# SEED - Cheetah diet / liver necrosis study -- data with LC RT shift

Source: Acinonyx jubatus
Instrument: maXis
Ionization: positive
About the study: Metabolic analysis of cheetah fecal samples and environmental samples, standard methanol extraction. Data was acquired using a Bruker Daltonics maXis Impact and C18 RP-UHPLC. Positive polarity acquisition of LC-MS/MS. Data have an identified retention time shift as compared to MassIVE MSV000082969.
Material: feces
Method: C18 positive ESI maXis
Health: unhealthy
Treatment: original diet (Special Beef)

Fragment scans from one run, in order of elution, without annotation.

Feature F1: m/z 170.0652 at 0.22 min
68.982	54
69.983	8
70.980	9
82.013	8
83.035	2
84.959	100
86.992	56
87.994	8
88.953	3
88.991	5
95.060	5
96.988	11
99.029	6
100.024	5
102.970	6
105.003	36
106.003	2
107.000	5
110.009	18
111.009	3
117.039	9
118.037	4
123.014	17
124.014	3
128.019	23
129.020	3
135.050	3
145.035	2
146.030	3
163.046	2

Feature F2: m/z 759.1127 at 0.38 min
121.064	45
122.068	2
136.062	3
138.090	14
540.007	2
622.029	100
623.032	18
624.029	2

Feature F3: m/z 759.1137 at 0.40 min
121.064	34
122.065	2
136.062	3
138.091	12
139.093	2
622.028	100
623.033	17
624.037	2

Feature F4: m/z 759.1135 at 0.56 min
121.064	37
122.068	3
138.091	16
139.094	2
540.004	3
622.029	100
623.032	15

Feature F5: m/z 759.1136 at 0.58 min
121.064	41
122.068	4
138.091	16
540.007	3
622.029	100
623.033	15

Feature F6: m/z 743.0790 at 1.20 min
122.057	21
210.054	10
440.006	5
644.010	100
645.011	9

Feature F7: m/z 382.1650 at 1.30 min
84.962	7
138.024	4
156.033	13
174.046	8
184.028	82
185.030	4
187.029	3
192.056	6
202.039	100
203.040	7
220.050	20
283.096	20
301.109	4
339.223	3

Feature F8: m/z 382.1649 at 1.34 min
84.959	5
156.034	4
174.043	10
184.028	100
185.030	8
202.038	92
203.043	7
220.048	32
221.053	7
283.094	25
301.105	8
302.103	4

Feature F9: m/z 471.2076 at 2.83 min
86.060	4
122.059	4
128.070	5
129.105	3
132.065	17
166.047	3
173.090	3
195.076	57
196.079	8
202.084	3
213.086	3
223.071	100
224.074	6
225.077	3
232.145	5
233.147	3
237.124	4
239.110	3
260.136	3
294.145	9
296.130	3
322.136	6
329.079	3
437.147	3

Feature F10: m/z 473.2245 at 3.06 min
70.065	3
116.070	13
122.059	4
149.071	2
161.070	3
166.050	3
187.146	2
195.076	75
196.079	7
213.087	4
223.071	100
224.074	13
232.144	3
294.144	11
295.148	2
322.138	6

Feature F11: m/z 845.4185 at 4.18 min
70.065	6
86.095	4
116.069	3
129.099	3
147.076	3
155.078	5
173.094	4
189.086	10
193.091	3
203.100	100
204.100	11
213.122	3
216.095	17
230.117	3
234.122	11
235.119	3
262.115	6
263.128	2
284.159	3
286.133	3
311.171	3
316.188	7
329.175	10
375.199	13
376.202	4
390.167	3
415.194	4
442.261	3
446.230	4
523.747	3
580.289	7
580.778	3
581.294	4
672.296	4
749.368	3
785.379	5

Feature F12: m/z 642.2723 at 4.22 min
86.096	7
120.079	7
129.101	12
131.047	9
136.074	59
137.075	8
159.091	14
173.093	8
180.102	6
181.047	13
188.069	21
189.088	6
205.092	8
207.061	14
214.113	6
229.155	6
245.094	7
291.131	7
306.140	24
319.120	11
340.995	6
345.128	6
351.166	6
387.074	7
503.057	11
521.075	52
522.073	12
523.067	7
539.082	100
540.087	30
557.091	12
558.086	6
602.023	8
606.252	9
607.251	6
640.302	6

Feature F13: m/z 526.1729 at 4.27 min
143.116	3
148.002	3
180.095	2
187.139	2
214.952	2
215.138	2
229.147	2
351.160	3
352.164	2
369.171	8
371.202	2
387.181	13
388.185	3
405.192	10
423.203	4
424.199	3
425.126	2
437.129	2
467.134	3
473.140	2
485.147	58
486.152	15
487.159	5
503.158	100
504.161	25
505.154	14
507.149	3
521.167	5
523.304	3

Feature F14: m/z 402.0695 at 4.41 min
81.069	6
85.027	7
93.068	6
95.084	4
97.063	6
119.086	5
121.099	29
123.043	5
133.097	7
137.022	6
144.100	10
161.130	20
163.145	28
175.146	4
181.155	5
187.145	4
199.077	5
205.154	4
227.066	4
255.061	100
256.067	16
257.070	4
274.036	19
275.044	17
283.039	12
284.044	11
293.010	27
294.010	5
295.025	6
311.019	30
313.033	4
329.028	57
330.033	5
331.041	11
347.049	4
400.263	44

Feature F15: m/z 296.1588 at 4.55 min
79.054	7
81.055	5
96.080	12
98.985	5
106.064	6
110.058	34
121.086	7
124.074	100
125.081	47
132.078	5
136.075	37
162.086	5
164.069	59
165.072	7
173.126	5
180.099	13
210.113	9
211.119	35
212.126	15
213.132	7
224.129	14
225.137	28
226.143	6
239.151	13
257.123	9
265.128	7
267.147	7
269.132	8
270.133	10
271.143	16
282.135	7
283.141	30
284.148	9
285.155	61
286.160	12

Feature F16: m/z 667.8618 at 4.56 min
70.064	6
120.079	6
169.133	8
172.072	5
173.126	3
180.098	3
183.146	10
197.126	8
201.119	8
211.103	3
211.145	8
214.119	4
229.114	3
229.151	100
230.155	12
241.095	4
308.197	3
343.156	3
370.128	6
371.118	5
388.141	4
425.269	5
430.196	3
442.194	7
443.210	3
484.178	3
487.221	4
540.236	3
567.192	3
568.208	4
584.233	4
585.229	4
601.264	4
602.276	3
635.278	5
666.253	5

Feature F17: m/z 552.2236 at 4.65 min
86.095	6
128.070	23
145.096	27
148.002	25
163.107	26
227.178	6
253.193	11
271.198	6
279.207	7
293.220	9
319.242	12
324.190	6
337.245	25
355.257	12
411.246	12
429.232	8
429.253	11
447.233	15
461.251	7
465.246	12
481.339	16
483.256	10
498.264	6
499.346	23
500.210	6
500.245	16
500.351	19
501.244	8
517.355	15
518.247	12
534.221	10
535.240	7
535.369	16
536.258	16
537.252	6
552.224	100

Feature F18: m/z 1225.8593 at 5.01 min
337.250	2
355.260	69
356.264	17
357.266	2
373.270	100
374.274	27
375.277	4
391.281	16
392.284	4
799.564	5
800.568	3
817.575	7
818.577	4

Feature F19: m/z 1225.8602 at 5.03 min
337.251	3
355.262	49
356.264	11
357.242	4
371.252	4
373.270	100
374.275	21
375.275	4
389.257	4
391.281	13
407.277	15
408.280	4
429.256	3
431.272	3
799.561	5
818.371	3

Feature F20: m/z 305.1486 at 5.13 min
81.069	9
91.054	10
95.085	7
98.974	75
105.070	19
107.085	18
116.984	13
117.070	5
119.085	14
121.100	11
131.087	8
133.100	11
134.104	5
134.997	6
143.083	5
145.100	13
146.104	5
147.115	11
157.100	5
158.995	100
159.116	19
173.130	5
177.005	36
199.146	6
213.161	13
219.067	7
231.055	5
233.086	5
235.096	4
239.177	5
247.167	7
251.093	11
255.205	6
269.105	12
287.129	15
293.106	6

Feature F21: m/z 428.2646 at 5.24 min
95.085	8
107.084	10
113.096	8
119.084	11
121.099	8
133.101	13
145.100	18
147.116	17
159.114	17
161.131	18
173.131	10
185.130	13
199.146	17
207.136	7
209.134	9
211.146	11
213.160	9
225.164	11
227.142	7
227.178	7
229.156	7
245.150	14
247.167	23
261.185	13
337.249	17
353.244	34
354.248	20
355.259	100
356.265	28
371.255	14
372.257	9
373.271	33
374.272	8
393.203	19
411.216	32
412.217	9

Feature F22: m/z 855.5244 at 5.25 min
355.260	4
373.265	4
411.220	5
431.273	4
445.251	13
446.255	4
447.164	4
447.267	81
448.272	21
449.266	6
463.242	3
465.248	8
466.254	3
483.261	16
484.264	5
546.228	3
837.516	6
838.534	3
853.504	3
855.524	100

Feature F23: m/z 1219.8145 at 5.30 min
245.152	2
271.167	6
335.234	16
336.238	4
353.245	85
354.248	22
355.253	3
371.255	43
372.259	11
389.266	100
390.269	27
391.272	4
407.276	8
795.535	7
796.538	4
813.544	31
814.548	17
815.551	5

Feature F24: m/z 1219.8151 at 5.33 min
245.152	2
271.167	4
335.236	11
336.237	2
353.245	68
354.249	16
355.255	2
371.256	41
372.259	9
389.266	95
390.270	24
391.274	4
407.276	100
408.280	26
409.281	4
795.537	3
813.546	14
814.547	7
815.547	2

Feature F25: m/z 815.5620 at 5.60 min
245.152	2
337.250	5
355.261	100
356.264	24
357.267	2
373.271	59
374.275	14

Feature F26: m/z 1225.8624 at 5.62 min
355.261	59
356.264	15
373.271	100
374.275	27
375.278	4
391.282	7
392.285	2
781.556	2
799.567	8
800.570	4
817.577	26
818.580	14
819.583	4

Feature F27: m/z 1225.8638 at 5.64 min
355.261	65
356.265	15
373.272	100
374.275	26
375.278	4
391.282	7
799.569	6
800.573	3
817.578	16
818.582	8
819.585	3

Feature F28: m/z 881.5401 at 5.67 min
215.177	2
245.149	2
337.252	5
339.269	5
353.247	3
355.262	100
356.266	31
357.277	56
358.279	17
371.259	4
373.272	69
374.275	18
375.286	4
386.288	43
387.292	11
391.279	3
397.265	3
783.564	2
801.585	2

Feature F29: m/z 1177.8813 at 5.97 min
339.267	6
357.277	100
358.281	26
359.284	3
375.288	26
376.291	7

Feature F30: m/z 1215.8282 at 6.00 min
805.529	5
806.530	3
823.537	100
824.540	52
825.544	15
826.543	3
841.549	4
1215.828	2

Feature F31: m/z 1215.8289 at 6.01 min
805.526	3
821.522	31
822.524	19
823.537	100
824.541	51
825.542	16
826.542	3
827.533	2

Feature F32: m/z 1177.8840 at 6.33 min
339.268	6
357.278	100
358.282	27
359.285	4
375.289	20
376.292	5
393.299	2
767.581	3
768.585	2
785.592	18
786.595	10
787.599	3

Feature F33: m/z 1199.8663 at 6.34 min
415.282	100
416.285	27
417.288	4
433.292	13
434.294	3
807.573	18
808.577	10
809.580	3

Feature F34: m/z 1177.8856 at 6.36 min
195.137	2
321.257	2
339.268	14
340.271	4
357.279	100
358.282	56
359.285	7
375.289	36
376.292	10
393.299	4
767.582	6
768.585	3
785.592	26
786.595	15
787.599	4

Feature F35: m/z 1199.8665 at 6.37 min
415.282	100
416.285	26
417.289	4
433.292	12
434.296	3
807.574	17
808.578	9
809.581	2

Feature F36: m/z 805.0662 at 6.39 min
357.279	28
358.282	8
413.266	33
414.270	9
415.282	100
416.285	21
417.288	2
433.292	13
434.295	3
608.419	4
608.920	4

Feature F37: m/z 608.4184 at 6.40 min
135.116	3
147.116	3
149.130	3
161.133	2
163.147	2
175.148	4
195.137	3
215.179	4
221.152	4
243.210	3
247.169	5
261.184	3
275.200	4
321.260	3
339.267	5
357.279	100
358.282	32
359.284	4
395.227	3
402.260	4
403.269	2
411.266	3
412.272	3
413.236	8
429.232	15
430.235	4
431.247	33
432.250	9
447.242	20
448.242	4
449.257	33
450.260	10
465.252	4
467.268	15
468.270	5

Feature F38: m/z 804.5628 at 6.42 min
355.262	3
357.279	17
358.282	5
373.273	2
411.263	3
413.266	100
414.270	25
415.282	78
416.285	15
433.293	11
447.245	2

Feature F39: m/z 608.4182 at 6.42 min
135.118	3
149.132	6
161.128	5
165.090	32
166.094	5
175.147	4
195.137	5
201.163	3
215.176	4
243.210	4
247.168	5
275.199	4
339.267	6
355.262	5
356.271	3
357.278	100
358.280	23
359.284	4
401.253	3
402.259	7
402.758	4
403.270	3
410.260	5
411.267	7
411.765	4
413.240	8
429.231	21
431.247	34
432.249	7
447.242	34
448.242	6
449.259	29
450.267	8
465.252	10
467.271	15
468.266	4

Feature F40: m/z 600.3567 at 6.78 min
498.364	3
559.280	2
559.331	33
560.331	11
561.335	2
577.342	100
578.344	38
579.346	6
595.350	40
596.356	15
597.357	3
